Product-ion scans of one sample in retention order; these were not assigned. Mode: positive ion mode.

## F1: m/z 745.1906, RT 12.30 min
strong (>30%): 745.1915
medium (5-30%): 255.1249 123.0439 385.1904 181.0861 197.0808 209.0817 387.2073 137.0598 329.1619 195.1021 415.1990 369.1941 403.1957 399.2026 253.1111 367.1784 311.1523 441.2135 425.2232 223.1001 295.1577

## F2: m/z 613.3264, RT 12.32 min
strong (>30%): 123.0441 329.1636 295.1565 255.1250 311.1511 197.0837 181.0868 209.0828 137.0600 323.1526 313.1646 253.1086 195.1040 611.3163 325.1700 237.1162 341.1629 193.0865 309.1349 251.1304 297.1372 223.0980

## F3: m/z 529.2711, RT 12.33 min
strong (>30%): 123.0440 181.0882 209.0814 197.0830 255.1257 237.1140 137.0594 223.0971 195.1026 283.1212
medium (5-30%): 329.1640 267.1283 251.1311 529.2736 211.0995 323.1529 527.2853 239.0953 235.1346 253.1087 207.1046 325.1668

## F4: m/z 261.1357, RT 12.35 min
strong (>30%): 261.1361
medium (5-30%): 259.1200

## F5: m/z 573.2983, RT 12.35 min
strong (>30%): 181.0870 123.0444 329.1647 197.0832 137.0594 237.1130 195.1019 255.1237 209.0824 223.0990 251.1310 267.1246 193.0860 571.2787 311.1539 183.0655
medium (5-30%): 295.1570 211.0989 239.0915 279.1613 313.1680 323.1493

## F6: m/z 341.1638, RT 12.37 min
strong (>30%): 209.0816 183.0676 341.1656
medium (5-30%): 123.0427 255.1265 121.0636 193.0858 137.0999 137.0583 181.0919 211.1005 207.1034 179.0726 165.0547 339.1491 179.1108 95.0502 251.0904 339.1789 166.0618 210.0858 281.1293

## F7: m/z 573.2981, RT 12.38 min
strong (>30%): 123.0442 329.1616 181.0872 137.0607 255.1242 209.0818 195.1032 237.1140 197.0815 313.1698 295.1554 267.1256
medium (5-30%): 183.0675 193.0859 211.0985 121.0653 311.1511 223.0964 253.1442 138.0648 327.1480 253.1089

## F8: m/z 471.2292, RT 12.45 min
strong (>30%): 123.0446 209.0822 181.0886 223.0993 195.1029 267.1255 197.0832 235.1346 255.1238 469.2479
medium (5-30%): 137.0605 281.1419 471.2281 237.1155 283.1230 193.0869 237.1512 265.1101 123.0831 311.1521 179.1076 177.0925

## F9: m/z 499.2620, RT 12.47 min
strong (>30%): 123.0450 181.0876 255.1243 237.1151 295.1569 209.0833 197.0827 137.0614 223.0981 195.1028
medium (5-30%): 179.0729 235.1341 183.0670 497.2453 499.2555 163.0757 121.0668 211.0991 237.1522 309.1712 267.1233 253.1111

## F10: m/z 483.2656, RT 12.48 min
strong (>30%): 123.0441 237.1139 209.0828 181.0882 195.1033 193.0877 137.0597 295.1571 483.2663 223.0983 251.1321 179.1098 177.0930
medium (5-30%): 255.1241 481.2682 179.0712 267.1283 293.1420 293.1807 197.0834 235.1351 221.1187

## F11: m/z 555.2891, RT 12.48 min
strong (>30%): 123.0447 552.6461 181.0870 255.1252 295.1585 195.1035 209.0840 237.1153 311.1518 193.0888 223.0987 293.1419 197.0837
medium (5-30%): 251.0950 179.0717 309.1387 313.1685 307.1576 137.0610 239.0954 239.1293 183.0674

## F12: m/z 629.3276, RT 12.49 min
strong (>30%): 329.1644 123.0447 255.1256 209.0831 197.0819 195.1045 313.1674 237.1150 137.0609 311.1544 295.1566 341.1636 325.1685 181.0899 267.1274 323.1541 183.0678 629.3301 235.1361
medium (5-30%): 369.1937 193.0876 385.1930

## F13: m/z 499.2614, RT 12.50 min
strong (>30%): 123.0449 255.1262 181.0887 237.1164 195.1036 183.0669 235.1375 197.0839 251.1309 165.0563 223.1000 499.2635 209.0831 309.1737 177.0919 267.1263 497.2454 497.2842 221.1185 179.0709 295.1584
medium (5-30%): 253.1123

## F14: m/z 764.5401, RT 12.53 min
strong (>30%): 764.5391
medium (5-30%): 255.1259 209.0833 197.0844 123.0442 387.2086 237.1131 403.2030 181.0879 762.9223 329.1606 762.5172 137.0604 211.0992 415.2056 385.1896 195.1027 253.1096 761.4118 183.0652 311.1526 269.1393

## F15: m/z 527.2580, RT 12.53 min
strong (>30%): 123.0444 209.0824 237.1156 181.0873 197.0833 193.0871 267.1253 195.1025 223.0996 137.0613 255.1260 525.2955 283.1233
medium (5-30%): 179.0708 295.1581 251.1312 253.1114 337.1713 121.0654 179.1085 265.1467 177.0920

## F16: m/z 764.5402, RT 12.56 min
strong (>30%): 764.5416
medium (5-30%): 197.0820 181.0894 123.0450 255.1262 329.1654 209.0840 237.1153 137.0622 193.0890 403.2043 415.2054 211.0994 387.2062 311.1551 235.1346 762.7236 385.1883 762.5167 369.1948 367.1804 381.1938

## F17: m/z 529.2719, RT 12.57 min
strong (>30%): 123.0443 209.0839 181.0890 237.1148 197.0829 137.0600 255.1261 267.1264 283.1234 195.1044 329.1629 251.1295 179.1061 179.0728 281.1428 325.1728
medium (5-30%): 223.0979 295.1584 529.2715 207.1049 177.0938 323.1528

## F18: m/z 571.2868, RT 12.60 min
strong (>30%): 123.0445 197.0839 181.0883 255.1269 209.0840 237.1144 329.1649 325.1688 569.3059 267.1260 137.0602 311.1538 195.1036 295.1603 183.0669 265.1113 223.0990 251.1310 211.0980 193.0886 253.1112
medium (5-30%): 571.2873

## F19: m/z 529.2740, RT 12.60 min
strong (>30%): 123.0445 209.0847 267.1259 181.0883 197.0835 283.1223 211.0992 137.0607 179.0723 179.1094 223.0991 237.1145 193.0900 177.0944 255.1262
medium (5-30%): 527.2924 329.1649 251.1287 311.1519 279.1247 529.2680 295.1588

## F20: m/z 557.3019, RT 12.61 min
strong (>30%): 123.0442 181.0879 237.1158 195.1034 209.0826 197.0839 295.1589 137.0602 267.1269 255.1263 557.3038 193.0859 223.0998 311.1537
medium (5-30%): 221.1204 309.1739 253.1133 179.0732 283.1215 295.1228 163.0755 555.2897

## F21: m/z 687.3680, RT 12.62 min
strong (>30%): 329.1665 255.1288 123.0449 137.0607 237.1154 685.4562 197.0835 341.1649 181.0878 195.1039 209.0832 385.1923 223.0999 183.0681 295.1586 323.1518 267.1252
medium (5-30%): 381.1985 387.2078 211.0991 369.1986 325.1692

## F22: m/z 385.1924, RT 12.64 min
strong (>30%): 255.1277 183.0672 123.0447 121.0657 181.0888
medium (5-30%): 237.1147 195.1036 383.2113 197.0818 137.0602 177.0927 253.1134 179.0717 209.0835 223.0983 251.1304 385.1915 295.1615 138.0678 165.0557 125.0235 179.1093

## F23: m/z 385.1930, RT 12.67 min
strong (>30%): 255.1269 123.0451 183.0676 181.0869 237.1158
medium (5-30%): 197.0840 209.0856 385.1960 137.0608 193.0860 195.1043 253.1128 179.0723 121.0659 163.0772 223.1012 251.1307 253.1471 256.1307 383.2476 295.1601 383.2876

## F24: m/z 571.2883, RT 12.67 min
strong (>30%): 123.0462 329.1655 181.0889 209.0836 195.1038 197.0837 237.1162 255.1266 137.0611 311.1548 295.1629 267.1280 211.0975 193.0899 223.1026 121.0646 183.0701 251.1301 323.1528 179.1076 569.2866 253.1469

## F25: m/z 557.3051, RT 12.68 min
strong (>30%): 123.0443 181.0888 195.1048 137.0604 197.0844 209.0833 295.1590 237.1147 557.3087 255.1280 223.0994 555.2894 253.1119 313.1693 253.1470 311.1540 269.1404
medium (5-30%): 329.1665 177.0933 221.1203 295.1229 193.0894

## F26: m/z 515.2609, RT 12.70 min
strong (>30%): 123.0457 181.0888 209.0841 255.1282 237.1159 197.0830 137.0612 223.1010 195.1060 211.0978 267.1258 513.2818
medium (5-30%): 235.1389 295.1609 311.1534 193.0888 325.1683 251.0930 253.1112 179.0743 121.0663 251.1318

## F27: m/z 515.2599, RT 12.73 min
strong (>30%): 123.0447 181.0883 137.0618 209.0824 197.0831 237.1170 255.1267 183.0674 195.1034 267.1274 223.1007 251.1313 295.1581
medium (5-30%): 513.2770 309.1755 325.1685 179.0706 253.1096 193.0893 179.1099 211.1001 283.1201

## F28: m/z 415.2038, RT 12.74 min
strong (>30%): 209.0840 255.1277 123.0454 223.1008
medium (5-30%): 267.1267 207.1068 197.0824 183.0693 121.0671 179.0721 283.1227 139.0777 237.1158 181.0880 415.1999 211.0999 225.0806 191.0727 210.0870 256.1343 413.2271 193.0852

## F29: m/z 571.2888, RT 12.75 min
strong (>30%): 123.0453 181.0888 209.0832 329.1654 255.1272 197.0853 237.1136 137.0609 179.0735 195.1047 193.0889 311.1574 223.0998 295.1577 253.1131 309.1382 325.1723 253.1468 569.3156 211.0998
medium (5-30%): 283.1232 177.0935

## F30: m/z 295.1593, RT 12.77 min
strong (>30%): 179.0723 237.1158 295.1593 123.0443
medium (5-30%): 235.1365 207.1040 235.1036 293.1431 195.1035 293.1788 205.0897 183.0672 275.1380 180.0758 238.1212 181.0857 223.1021 277.1060 125.0241 179.1077 137.0978 277.1435

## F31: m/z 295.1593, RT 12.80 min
strong (>30%): 237.1158 179.0730
medium (5-30%): 295.1584 123.0449 195.1045 293.1460 235.1361 137.0608 165.0564 221.1204 293.1735 207.1020 209.0831 238.1176 123.0831 179.1085 235.1016 124.0938 205.1260
weak (<5%): 223.0997 122.0973 139.0399

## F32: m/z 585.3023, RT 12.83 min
strong (>30%): 123.0450 209.0845 329.1662 181.0881 237.1153 195.1051 267.1272 193.0889 295.1598 183.0674 311.1548 323.1549 253.1106 313.1718 179.0725 251.1325 137.0596 255.1268
medium (5-30%): 197.0828 223.0988 281.1424 585.3067

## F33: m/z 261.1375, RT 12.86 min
strong (>30%): 261.1383
medium (5-30%): 259.1223

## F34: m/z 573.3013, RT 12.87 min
strong (>30%): 329.1680 123.0450 197.0841 255.1273 181.0882 137.0624 195.1049 267.1282 237.1173 295.1582 209.0835 313.1713 571.2831 573.3043 311.1559 571.3217 193.0895
medium (5-30%): 223.1012 325.1715 179.0738 183.0667 177.0933

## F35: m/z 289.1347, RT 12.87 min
strong (>30%): 289.1334
medium (5-30%): 169.0920
weak (<5%): 233.1162

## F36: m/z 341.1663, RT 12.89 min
strong (>30%): 209.0842 183.0671 341.1659
medium (5-30%): 125.0240 123.0447 339.1840 339.1516 193.0862 255.1264 211.1002 138.0690 265.1107 210.0896 179.0782 181.0909 149.0628 184.0759 165.0554 137.0610 177.0948 281.1406 95.0868

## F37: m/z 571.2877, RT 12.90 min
strong (>30%): 123.0448 181.0886 329.1679 137.0603 255.1277 195.1042 237.1160 209.0845 267.1273 197.0840 311.1571 295.1590
medium (5-30%): 569.3066 193.0886 223.0997 251.1326 121.0645 313.1709 177.0940 179.0738 309.1750 325.1717

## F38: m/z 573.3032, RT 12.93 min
strong (>30%): 123.0454 329.1685 181.0891 197.0833 255.1277 137.0610 209.0842 237.1171 195.1047 311.1549 295.1606 267.1284 571.3203 211.0991 573.3030
medium (5-30%): 269.1393 271.1221 183.0670 253.1136 571.4853 177.0935 193.0889

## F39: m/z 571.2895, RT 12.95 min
strong (>30%): 123.0460 197.0854 181.0892 329.1661 237.1170 209.0843 255.1274 195.1031 253.1118 223.1004 295.1594 137.0612 267.1245 313.1712 211.1008 569.3107
medium (5-30%): 221.1205 235.1355 325.1690 193.0892 311.1603 179.0739

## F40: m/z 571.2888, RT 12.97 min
strong (>30%): 123.0452 181.0881 329.1660 209.0844 197.0845 195.1045 223.0991 237.1148 255.1283 137.0612 193.0902 267.1268 211.0995 179.0735 295.1568 251.1313 569.3173
medium (5-30%): 235.1388 177.0923 121.0658 325.1731 253.1115

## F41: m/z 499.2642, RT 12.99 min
strong (>30%): 123.0448 181.0893 237.1156 195.1031 255.1261 209.0838 197.0835 223.1013 179.0729
medium (5-30%): 295.1609 235.1357 137.0616 267.1272 251.1306 165.0585 183.0694 177.0944 253.1465 193.0886 497.2888 253.1104 499.2639

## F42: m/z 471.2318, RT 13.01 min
strong (>30%): 123.0454 209.0830 181.0885 197.0838 267.1267 255.1254 223.1002 237.1149 281.1436
medium (5-30%): 469.2569 251.0978 283.1209 193.0900 195.1037 265.1099 325.1749 207.1071 211.0997 183.0659 311.1554 471.2318 165.0564

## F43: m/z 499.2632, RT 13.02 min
strong (>30%): 123.0446 237.1171 181.0879 209.0843 255.1259 197.0850 295.1586 267.1269 309.1746 177.0932 179.0740 193.0880
medium (5-30%): 137.0610 195.1051 179.1079 497.2816 499.2614 235.1370 223.0998 183.0670 163.0760 293.1415

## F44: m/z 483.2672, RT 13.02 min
strong (>30%): 123.0450 209.0834 237.1151 223.0997 235.1366 295.1591 195.1039 181.0876 251.1333 179.0721 193.0889 483.2694 197.0843 255.1273 481.2800 267.1281 221.1197 279.1273 277.1452
medium (5-30%): 291.1665 163.0765 183.0677

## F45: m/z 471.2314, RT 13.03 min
strong (>30%): 123.0449 209.0840 181.0877 267.1261 223.0985 197.0849 469.2530 255.1246
medium (5-30%): 237.1185 207.1064 281.1443 195.1043 137.0616 221.1208 193.0880 237.1526 235.1385 179.1075 183.0685 325.1753 179.0711 283.1252

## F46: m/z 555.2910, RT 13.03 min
strong (>30%): 123.0451 195.1054 552.6463 237.1142 181.0880 255.1262 209.0818 295.1609 197.0827 311.1559 137.0619 553.2987 267.1244 251.1311 313.1695 179.0716 295.1222 193.0876 551.6456
medium (5-30%): 235.1358 329.1644 307.1604

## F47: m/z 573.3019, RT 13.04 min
strong (>30%): 123.0455 329.1649 197.0832 181.0884 255.1286 195.1058 237.1155 267.1267 137.0607 223.1001 183.0690 193.0892 209.0828 311.1505 313.1686 295.1579
medium (5-30%): 571.3260 235.1376 573.3054 211.0998 253.1470 325.1702

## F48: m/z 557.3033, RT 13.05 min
strong (>30%): 123.0446 181.0881 195.1047 237.1152 255.1260 137.0609 223.0989 295.1595 209.0844 197.0822 235.1353 311.1546 557.3093 267.1285 251.1308
medium (5-30%): 239.1305 293.1428 555.3099 253.1101 313.1672 193.0891 183.0677

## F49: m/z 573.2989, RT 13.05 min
strong (>30%): 123.0448 329.1636 181.0883 255.1264 197.0829 137.0607 195.1034 237.1146 313.1683 571.3204
medium (5-30%): 209.0820 183.0667 223.0984 267.1269 193.0879 573.3036 295.1576 269.1396 251.1298 235.1371 311.1558 325.1665

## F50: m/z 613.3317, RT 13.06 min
strong (>30%): 123.0450 329.1661 209.0821 181.0880 237.1148 255.1250 223.1001 311.1526 195.1033 341.1654 137.0601 309.1767 197.0825 295.1596 313.1699 253.1100 325.1693 193.0873 369.1960 293.1447 323.1536 211.0999

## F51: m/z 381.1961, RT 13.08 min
strong (>30%): 209.0833 381.1943 123.0452 379.1793 237.1132 181.0888 251.1302
medium (5-30%): 323.1501 179.0710 379.2137 193.0874 195.1034 223.0986 137.0614 249.1165 163.0793 121.0654 255.1265 251.0949 267.1230 183.0661 197.0853

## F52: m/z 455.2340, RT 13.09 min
strong (>30%): 209.0833 123.0452 181.0858 137.0610 197.0817 325.1698 267.1260 193.0862 255.1252 455.2358 183.0680 223.0975 195.1028 121.0650 237.1156 295.1571 235.1353 323.1540
medium (5-30%): 179.1076 163.0762 453.2237 251.1306

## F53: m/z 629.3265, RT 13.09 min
strong (>30%): 329.1642 123.0444 137.0596 181.0874 255.1262 209.0829 311.1534 197.0822 195.1042 325.1693
medium (5-30%): 341.1638 627.3458 369.1968 313.1691 323.1523 267.1270 193.0873 295.1570 237.1156 309.1371 183.0667 253.1088

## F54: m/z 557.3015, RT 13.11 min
strong (>30%): 123.0446 181.0869 197.0829 237.1134 255.1262 209.0825 137.0605 557.3036 311.1499 195.1044 295.1566 235.1343 223.0982 555.3230 183.0637 295.1191 179.0716 193.0893 253.1087
medium (5-30%): 251.1302 179.1091 555.2822

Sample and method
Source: Homo sapiens
MS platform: maXis
Run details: method: C18 RP-UHPLC, positive ESI, Bruker maXis Impact HD; material: feces (swab extract); extract: 90% ethanol, resuspended in 50% methanol
Data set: feeding study
Repository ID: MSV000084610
